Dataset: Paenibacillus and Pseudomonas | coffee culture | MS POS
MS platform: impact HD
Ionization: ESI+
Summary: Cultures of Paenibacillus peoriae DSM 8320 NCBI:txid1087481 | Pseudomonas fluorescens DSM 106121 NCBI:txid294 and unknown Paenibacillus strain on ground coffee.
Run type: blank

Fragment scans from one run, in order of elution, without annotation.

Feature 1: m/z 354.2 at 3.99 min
117.0(2) / 119.0(2) / 137.1(2) / 143.0(3) / 152.1(2) / 154.1(2) / 163.1(3) / 195.1(8) / 196.1(3) / 217.1(2) / 244.1(4) / 250.1(2) / 262.1(3) / 279.1(3) / 290.1(2) / 293.0(3) / 301.2(4) / 311.1(3) / 319.2(3) / 329.1(3) / 332.2(3) / 352.2(16) / 354.2(100)

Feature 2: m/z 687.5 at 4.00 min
120.0(3) / 154.1(3) / 171.1(5) / 195.1(3) / 300.1(3) / 310.2(7) / 336.2(6) / 347.2(5) / 352.2(3) / 353.2(4) / 354.2(15) / 363.2(9) / 364.2(4) / 369.2(2) / 379.2(4) / 381.2(3) / 397.2(3) / 500.3(15) / 501.3(5) / 591.2(2) / 687.5(100)

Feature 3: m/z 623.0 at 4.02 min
289.9(6) / 308.2(5) / 310.2(8) / 331.9(12) / 351.9(6) / 394.0(19) / 414.0(11) / 416.0(13) / 456.0(16) / 458.0(4) / 476.0(21) / 478.0(38) / 540.0(96) / 541.0(11) / 558.0(29) / 623.0(100)

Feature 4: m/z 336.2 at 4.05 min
98.9(8) / 111.0(3) / 116.9(6) / 121.0(2) / 121.1(3) / 195.1(14) / 209.1(2) / 235.1(3) / 249.1(3) / 256.9(3) / 277.1(2) / 293.0(4) / 293.1(2) / 334.2(26) / 336.2(100)

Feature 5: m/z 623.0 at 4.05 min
269.9(4) / 289.9(4) / 308.2(6) / 310.2(5) / 331.9(6) / 336.2(7) / 351.9(6) / 394.0(14) / 396.0(5) / 414.0(14) / 416.0(11) / 456.0(14) / 458.0(5) / 476.0(20) / 478.0(33) / 540.0(96) / 541.0(8) / 558.0(33) / 559.0(6) / 623.0(100)

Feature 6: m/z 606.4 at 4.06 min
120.0(1) / 137.0(1) / 154.1(1) / 157.1(1) / 170.1(2) / 171.1(2) / 195.1(12) / 196.1(1) / 214.1(1) / 249.2(1) / 336.2(3) / 350.1(1) / 352.2(1) / 354.3(3) / 364.2(1) / 377.2(1) / 391.2(13) / 392.2(4) / 419.3(21) / 420.3(8) / 421.3(2) / 603.3(1) / 604.4(1) / 606.3(1) / 606.4(100)

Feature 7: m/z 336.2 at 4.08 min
96.0(7) / 98.9(13) / 110.0(6) / 152.0(6) / 195.1(15) / 196.1(6) / 217.0(5) / 234.9(5) / 235.1(8) / 275.0(13) / 293.0(6) / 318.2(6) / 334.2(49) / 336.1(7) / 336.2(100)

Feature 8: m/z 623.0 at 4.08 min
310.2(5) / 331.9(9) / 336.2(4) / 351.9(6) / 353.9(5) / 394.0(17) / 396.0(6) / 414.0(10) / 416.0(14) / 456.0(17) / 458.0(6) / 476.0(21) / 478.0(35) / 479.0(5) / 540.0(95) / 541.0(9) / 558.0(31) / 623.0(100)

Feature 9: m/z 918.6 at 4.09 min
136.0(2) / 195.0(2) / 195.1(5) / 214.3(4) / 352.2(2) / 369.3(2) / 416.2(2) / 578.4(2) / 579.4(2) / 703.5(2) / 731.5(6) / 732.5(2) / 888.6(2) / 916.6(2) / 918.4(2) / 918.6(100)

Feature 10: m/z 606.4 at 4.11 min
152.1(2) / 154.1(14) / 156.1(2) / 170.1(6) / 171.1(11) / 172.1(2) / 189.1(2) / 195.1(26) / 242.9(1) / 253.1(1) / 273.0(1) / 284.1(2) / 306.2(2) / 307.2(5) / 323.2(2) / 324.2(2) / 336.2(4) / 337.1(3) / 341.2(5) / 342.2(2) / 352.2(2) / 363.2(19) / 364.2(3) / 379.2(2) / 391.2(7) / 419.3(21) / 420.3(7) / 433.3(2) / 476.3(1) / 494.4(2) / 514.3(1) / 576.4(1) / 604.4(2) / 606.4(100)

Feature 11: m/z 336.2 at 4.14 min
81.0(7) / 98.9(8) / 101.9(8) / 116.9(11) / 135.0(8) / 138.0(6) / 142.0(5) / 163.0(8) / 163.0(5) / 195.1(16) / 197.1(5) / 203.1(5) / 275.0(6) / 293.0(7) / 334.2(87) / 336.1(5) / 336.2(9) / 336.2(100)

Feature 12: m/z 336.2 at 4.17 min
56.9(5) / 96.0(8) / 98.9(10) / 116.9(6) / 131.0(5) / 135.0(11) / 151.0(5) / 195.1(11) / 234.9(7) / 249.0(5) / 272.1(6) / 275.1(5) / 334.2(53) / 336.2(5) / 336.2(100)

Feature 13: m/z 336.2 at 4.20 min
96.0(5) / 98.9(5) / 135.0(5) / 191.1(3) / 195.1(15) / 208.1(3) / 234.9(3) / 293.0(4) / 334.1(3) / 334.2(5) / 334.2(100) / 336.2(3) / 336.2(62)

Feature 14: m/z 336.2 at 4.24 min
95.0(3) / 138.0(4) / 193.6(3) / 195.1(10) / 224.1(3) / 261.1(3) / 275.0(3) / 319.2(4) / 334.2(44) / 336.2(100)

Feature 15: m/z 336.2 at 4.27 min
98.9(5) / 99.0(3) / 116.9(3) / 162.0(3) / 194.1(3) / 196.1(3) / 234.9(3) / 251.0(3) / 275.0(5) / 293.0(9) / 318.2(6) / 334.2(44) / 336.2(100)

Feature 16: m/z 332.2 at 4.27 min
81.0(11) / 93.0(11) / 95.0(21) / 98.9(30) / 135.0(11) / 135.1(10) / 141.1(13) / 149.0(42) / 169.1(10) / 194.1(34) / 203.5(11) / 330.2(21) / 332.2(100)

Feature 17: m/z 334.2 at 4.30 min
98.9(7) / 101.9(3) / 105.0(8) / 121.1(4) / 142.0(3) / 149.0(9) / 195.1(6) / 249.1(3) / 277.1(4) / 332.2(25) / 334.2(4) / 334.2(100)

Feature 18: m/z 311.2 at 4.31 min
79.0(3) / 81.0(5) / 91.0(4) / 93.0(6) / 95.0(3) / 101.0(3) / 107.0(4) / 107.0(5) / 109.0(3) / 111.0(10) / 119.0(9) / 123.1(3) / 125.0(5) / 133.1(4) / 135.0(3) / 135.1(3) / 137.1(5) / 139.0(4) / 147.1(5) / 151.1(5) / 153.0(21) / 154.0(3) / 155.1(3) / 163.1(4) / 165.1(4) / 179.1(7) / 181.0(5) / 181.1(6) / 191.1(16) / 209.1(100) / 210.1(13) / 237.1(10) / 238.1(3) / 275.2(3) / 277.2(4) / 295.2(6)

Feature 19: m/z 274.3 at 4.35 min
66.8(3) / 70.0(5) / 79.0(3) / 88.0(9) / 98.9(9) / 102.0(4) / 103.0(4) / 106.0(13) / 107.9(3) / 116.9(3) / 119.0(4) / 138.0(5) / 164.0(4) / 195.1(13) / 213.2(3) / 230.2(4) / 256.2(12) / 272.1(3) / 274.3(100)

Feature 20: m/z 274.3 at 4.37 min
88.0(10) / 98.9(4) / 102.0(3) / 105.0(3) / 106.0(9) / 107.0(3) / 116.9(3) / 133.0(4) / 138.0(15) / 193.6(4) / 195.1(16) / 196.1(4) / 207.1(3) / 230.2(3) / 256.2(10) / 257.2(8) / 274.3(100)

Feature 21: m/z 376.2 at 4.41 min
98.9(2) / 102.1(1) / 105.0(1) / 109.1(1) / 110.0(3) / 125.0(4) / 126.0(2) / 135.0(1) / 137.1(2) / 138.0(1) / 191.1(1) / 195.1(7) / 208.1(8) / 209.1(26) / 210.1(4) / 218.1(9) / 219.1(1) / 260.1(1) / 274.2(2) / 275.0(1) / 275.2(15) / 276.2(1) / 292.2(36) / 293.0(1) / 293.2(24) / 294.2(3) / 302.2(33) / 303.2(7) / 304.2(1) / 332.0(1) / 358.2(3) / 362.2(1) / 376.2(100)

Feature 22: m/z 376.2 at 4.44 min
98.9(5) / 110.0(5) / 119.0(5) / 135.0(11) / 145.0(7) / 169.1(6) / 181.0(5) / 195.1(20) / 208.1(9) / 209.1(17) / 234.9(6) / 236.1(8) / 251.0(7) / 260.1(5) / 275.2(20) / 292.2(32) / 293.0(5) / 293.2(18) / 302.2(39) / 303.2(6) / 358.2(7) / 362.2(5) / 376.2(100)

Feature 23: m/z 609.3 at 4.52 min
107.0(3) / 111.0(1) / 119.0(50) / 120.0(5) / 129.0(3) / 133.0(2) / 135.0(28) / 136.0(3) / 138.0(3) / 147.0(2) / 195.1(100) / 196.1(9) / 281.1(4) / 338.3(1) / 415.2(3) / 416.2(1) / 437.2(3) / 438.2(1)

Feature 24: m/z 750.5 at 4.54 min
332.2(1) / 333.2(1) / 334.2(12) / 335.2(3) / 336.2(35) / 337.2(5) / 338.3(11) / 339.3(2) / 437.2(100) / 438.2(30) / 439.2(4)

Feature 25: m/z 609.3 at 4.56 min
107.0(3) / 119.0(47) / 120.0(4) / 129.0(3) / 133.0(2) / 135.0(24) / 136.0(2) / 138.0(4) / 147.0(3) / 154.1(1) / 195.1(100) / 196.1(9) / 281.1(4) / 290.2(2) / 291.2(2) / 292.2(2) / 336.2(2) / 337.1(2) / 338.3(6) / 339.3(1) / 415.2(4) / 416.2(1) / 437.2(5) / 438.2(2)

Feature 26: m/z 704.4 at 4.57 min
106.9(1) / 195.1(3) / 290.2(21) / 291.2(3) / 294.2(1) / 334.2(1) / 338.3(1) / 378.3(1) / 392.2(2) / 437.1(1) / 437.2(100) / 438.2(23) / 439.2(3) / 477.2(1) / 701.5(2) / 702.5(1)

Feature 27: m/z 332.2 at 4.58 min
95.0(5) / 98.9(6) / 104.9(7) / 107.0(5) / 109.1(10) / 149.0(19) / 254.2(6) / 293.1(6) / 330.2(63) / 332.2(100)

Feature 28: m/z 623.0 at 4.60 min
126.0(5) / 195.1(5) / 289.9(5) / 331.9(6) / 351.9(5) / 353.9(6) / 394.0(17) / 414.0(11) / 416.0(11) / 456.0(12) / 458.0(6) / 476.0(14) / 478.0(35) / 479.0(6) / 540.0(96) / 541.0(10) / 558.0(30) / 559.0(5) / 623.0(100)

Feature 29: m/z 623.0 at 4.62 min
331.9(8) / 351.9(5) / 394.0(13) / 414.0(11) / 416.0(10) / 456.0(12) / 458.0(6) / 476.0(16) / 478.0(27) / 540.0(75) / 541.0(10) / 558.0(30) / 623.0(100)

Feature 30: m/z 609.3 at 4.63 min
107.0(5) / 111.0(3) / 119.0(53) / 120.0(5) / 129.0(5) / 133.0(6) / 135.0(26) / 136.0(3) / 137.1(1) / 138.0(2) / 147.0(4) / 154.1(2) / 171.1(2) / 195.1(100) / 196.1(17) / 281.1(4) / 291.2(2) / 292.2(2) / 297.1(1) / 332.2(3) / 334.2(2) / 336.2(2) / 337.1(2) / 415.2(6) / 437.2(11) / 438.2(1) / 439.1(2) / 593.2(2)

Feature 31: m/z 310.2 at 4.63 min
81.0(14) / 93.0(16) / 95.0(7) / 95.0(10) / 105.0(8) / 107.0(6) / 107.0(16) / 111.0(8) / 117.0(6) / 121.1(11) / 123.0(6) / 123.1(7) / 127.1(10) / 131.0(12) / 133.0(8) / 133.1(9) / 135.0(6) / 135.1(5) / 145.1(16) / 147.1(5) / 149.1(39) / 150.1(5) / 151.0(10) / 159.1(6) / 163.1(12) / 165.1(7) / 169.1(11) / 179.1(20) / 180.1(6) / 181.1(5) / 183.1(7) / 191.1(6) / 247.2(100) / 248.2(18) / 275.2(24) / 293.2(8)

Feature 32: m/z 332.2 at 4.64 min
105.0(6) / 116.9(8) / 124.5(5) / 133.1(6) / 149.0(17) / 180.1(5) / 195.1(10) / 203.5(5) / 266.8(5) / 330.2(27) / 332.2(100)

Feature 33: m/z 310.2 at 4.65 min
79.0(5) / 81.0(11) / 83.0(5) / 93.0(11) / 95.0(7) / 98.9(4) / 105.0(11) / 107.0(4) / 107.0(5) / 109.1(8) / 111.0(4) / 117.0(5) / 121.1(13) / 123.1(5) / 131.0(15) / 133.0(5) / 133.1(7) / 135.1(9) / 139.0(7) / 145.1(13) / 147.1(4) / 149.1(41) / 151.1(4) / 163.1(8) / 165.1(7) / 169.1(6) / 179.1(4) / 179.1(22) / 181.1(4) / 195.1(6) / 231.2(5) / 247.2(100) / 248.2(10) / 265.2(5) / 275.2(15) / 293.2(9)

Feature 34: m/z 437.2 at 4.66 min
96.0(2) / 104.9(1) / 105.0(1) / 157.0(1) / 171.1(1) / 182.1(1) / 195.1(10) / 259.1(1) / 260.1(1) / 290.2(1) / 303.1(10) / 304.1(3) / 305.1(1) / 318.2(1) / 437.2(100)

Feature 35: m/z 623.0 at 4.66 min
331.9(9) / 351.9(7) / 394.0(16) / 414.0(13) / 416.0(12) / 456.0(18) / 476.0(13) / 478.0(28) / 540.0(90) / 541.0(10) / 558.0(32) / 623.0(100)

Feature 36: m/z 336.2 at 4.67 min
81.7(3) / 98.9(5) / 116.9(5) / 195.1(6) / 236.9(4) / 275.0(5) / 277.1(3) / 293.0(5) / 334.2(15) / 336.2(100)

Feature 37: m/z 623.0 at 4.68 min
331.9(9) / 352.0(4) / 353.9(5) / 394.0(15) / 414.0(12) / 416.0(14) / 456.0(15) / 476.0(15) / 478.0(34) / 540.0(90) / 541.0(10) / 558.0(39) / 623.0(100)

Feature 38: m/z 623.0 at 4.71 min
331.9(6) / 351.9(5) / 394.0(12) / 414.0(10) / 416.0(11) / 456.0(12) / 476.0(23) / 478.0(36) / 540.0(90) / 541.0(10) / 558.0(32) / 623.0(100)

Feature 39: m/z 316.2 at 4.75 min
91.0(4) / 97.1(4) / 98.9(6) / 105.0(13) / 146.0(5) / 149.0(16) / 161.0(4) / 223.0(10) / 225.0(22) / 226.0(5) / 256.2(7) / 283.0(4) / 316.2(100)

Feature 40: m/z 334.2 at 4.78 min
107.0(3) / 119.0(4) / 149.0(7) / 194.1(3) / 195.1(7) / 332.2(3) / 334.2(100)
